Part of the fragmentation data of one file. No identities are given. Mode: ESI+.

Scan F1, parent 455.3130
{"mzs": [59.0595, 248.8112, 273.7917, 315.1517, 318.8716, 325.2121, 336.1212, 336.1905, 422.7723, 455.3141], "intensities": [6, 4, 10, 7, 6, 4, 6, 4, 4, 100]}

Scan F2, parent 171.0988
{"mzs": [43.0543, 53.9470, 80.9463, 80.9817, 93.9728, 97.9374, 137.9611, 142.0784, 154.1191], "intensities": [100, 41, 80, 4, 93, 94, 17, 34, 35]}

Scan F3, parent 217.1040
{"mzs": [72.9369, 84.9363, 84.9582, 93.0712, 115.0537, 140.8722, 145.9789, 156.8639, 172.9530, 184.8590], "intensities": [26, 100, 42, 33, 23, 23, 23, 53, 21, 51]}

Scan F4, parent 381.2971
{"mzs": [64.9772, 74.0954, 85.1012, 159.1245, 165.0192, 226.9849, 235.0947, 265.1764, 352.2425, 381.2920], "intensities": [22, 13, 17, 12, 9, 18, 15, 23, 15, 100]}

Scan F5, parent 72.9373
{"mzs": [42.0338, 43.0196, 45.0155, 45.0337, 55.9345, 56.0433, 72.9367], "intensities": [19, 5, 22, 100, 72, 4, 68]}

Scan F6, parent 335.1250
{"mzs": [45.0328, 88.9791, 90.9767, 225.0300, 229.0608, 263.1585, 267.0887, 293.2118, 315.0615, 335.1221], "intensities": [23, 25, 39, 5, 4, 3, 3, 4, 10, 100]}

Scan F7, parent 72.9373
{"mzs": [41.0384, 42.0341, 43.0173, 43.0548, 44.0503, 45.0342, 45.0526, 55.9345, 58.0397, 72.9367], "intensities": [15, 17, 4, 10, 49, 59, 11, 81, 5, 100]}

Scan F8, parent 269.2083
{"mzs": [55.0553, 64.9779, 73.0386, 83.0874, 112.1189, 121.0621, 131.0837, 226.2514, 251.1697, 269.2048], "intensities": [54, 31, 24, 61, 39, 55, 100, 30, 19, 55]}

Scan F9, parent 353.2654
{"mzs": [86.0698, 88.1126, 90.9767, 100.1096, 107.0841, 135.1182, 148.9736, 226.9498, 321.1313, 353.2610], "intensities": [37, 42, 100, 81, 53, 42, 36, 49, 49, 65]}

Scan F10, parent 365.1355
{"mzs": [82.9440, 90.9759, 164.0750, 200.9366, 203.0511, 262.2072, 274.1080, 320.7877, 347.2148, 365.1346], "intensities": [19, 5, 9, 19, 16, 5, 5, 12, 3, 100]}

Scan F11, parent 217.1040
{"mzs": [55.9342, 59.0479, 84.9374, 101.0600, 140.8689, 156.8657, 161.1313, 187.0720, 202.8695, 217.1039], "intensities": [59, 17, 25, 18, 15, 100, 18, 16, 17, 49]}

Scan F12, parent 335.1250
{"mzs": [43.0189, 46.0653, 90.9731, 137.1332, 198.9912, 204.0826, 290.2361, 302.9126, 317.1099, 335.1215], "intensities": [12, 52, 21, 5, 5, 9, 12, 32, 18, 100]}

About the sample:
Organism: Homo sapiens
MS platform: 6545 Q-TOF LC/MS
Study: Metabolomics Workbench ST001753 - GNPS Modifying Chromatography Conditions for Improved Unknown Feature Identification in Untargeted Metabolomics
